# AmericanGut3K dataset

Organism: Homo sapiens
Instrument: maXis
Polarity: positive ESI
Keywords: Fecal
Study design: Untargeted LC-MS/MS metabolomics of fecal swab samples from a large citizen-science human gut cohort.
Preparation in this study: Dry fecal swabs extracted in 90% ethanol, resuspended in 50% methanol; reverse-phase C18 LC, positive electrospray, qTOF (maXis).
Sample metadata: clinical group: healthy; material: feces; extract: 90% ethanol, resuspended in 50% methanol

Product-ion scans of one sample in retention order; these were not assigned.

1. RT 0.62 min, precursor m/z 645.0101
             m/z    интенсивность
         270.004               48
         287.309               48
         317.753               36
         319.053               52
         348.820               70
         396.042               34
         422.900               52
         444.867               34
         452.100               34
         478.450               52
         480.163               38
         488.853               63
         494.444               45
         499.440               39
         554.563               43
         580.494               48
         623.337               43
         645.018              100

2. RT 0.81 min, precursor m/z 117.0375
             m/z    интенсивность
          74.931               74
          99.043               49
         117.038              100

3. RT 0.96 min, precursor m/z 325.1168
             m/z    интенсивность
         149.038                5
         162.024                5
         174.019                4
         174.053              100
         175.055               13
         176.983                4
         183.093                5
         195.964                4
         211.939                5
         214.921                5
         229.047                3
         247.082               10
         253.037                9
         257.942                5
         263.912                4
         275.146                5
         278.078                4
         302.857                4

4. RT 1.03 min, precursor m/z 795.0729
             m/z    интенсивность
         151.112                8
         241.969               12
         325.124               10
         466.097               12
         468.898               10
         470.878               10
         472.981                8
         474.937                7
         543.803                8
         549.784                7
         563.426                8
         586.272                7
         605.326               13
         644.008              100
         645.021               11
         659.880               12
         717.497               11
         723.944               13

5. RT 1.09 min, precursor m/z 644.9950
             m/z    интенсивность
         153.049               62
         232.923               59
         301.143               51
         317.051               57
         329.866              100
         331.191               68
         336.864               51
         423.886               81
         432.282               49
         440.757               78
         519.171               76
         522.859               54
         537.805               51
         545.130               68
         545.726               49
         591.962               59
         612.817               54
         623.027               70

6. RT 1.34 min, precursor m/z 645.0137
             m/z    интенсивность
          81.032               57
         130.063               60
         206.820               43
         284.922               38
         297.841               47
         314.084               74
         519.101               38
         548.178               43
         548.675               47
         551.328               40
         553.893               75
         578.983               40
         580.422               47
         590.044               43
         594.869               49
         602.988               51
         606.169               49
         645.004              100

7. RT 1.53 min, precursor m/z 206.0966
             m/z    интенсивность
         118.061                8
         124.987                8
         129.040                6
         130.063                8
         132.081               13
         135.040                9
         142.063               10
         144.085               22
         146.058               42
         147.064                7
         159.065               12
         160.076               11
         170.063               11
         179.001               11
         188.017                8
         188.070              100
         189.027                7
         189.073               23

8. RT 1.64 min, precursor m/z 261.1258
             m/z    интенсивность
          83.047                5
         140.897                7
         148.990                5
         157.995                7
         171.071                7
         172.010                8
         181.052               10
         217.041               12
         237.942                6
         244.939                6
         261.130              100

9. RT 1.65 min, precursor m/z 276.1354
             m/z    интенсивность
         100.109               33
         131.049               13
         132.024               11
         136.932               11
         150.003               11
         154.940               13
         156.972               11
         160.003               14
         184.056               20
         187.118               14
         216.940               31
         231.900               11
         233.994               15
         234.955               13
         246.992               15
         250.059               12
         263.818               14
         276.134              100

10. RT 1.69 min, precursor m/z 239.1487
             m/z    интенсивность
          87.041                7
          87.082                7
          89.057              100
         132.971                4
         133.059                6
         133.085               45
         135.087                4
         151.100                8
         171.027                9
         177.106               18
         182.909                5
         188.926                7
         219.966                7
         225.092                7
         239.146               64

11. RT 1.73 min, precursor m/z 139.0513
             m/z    интенсивность
          85.938                3
         100.988                2
         111.972                2
         116.963                4
         117.037                3
         124.995                3
         126.043               20
         126.969                7
         135.056                4
         139.050              100

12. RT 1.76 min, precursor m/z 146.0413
             m/z    интенсивность
          99.921                7
          99.971                5
         104.003                6
         105.930                4
         114.965                4
         115.950                8
         116.965                7
         117.038                7
         118.942                7
         122.019                5
         125.026                8
         126.042                9
         131.967               11
         134.032                4
         139.106               10
         142.043                6
         146.041              100
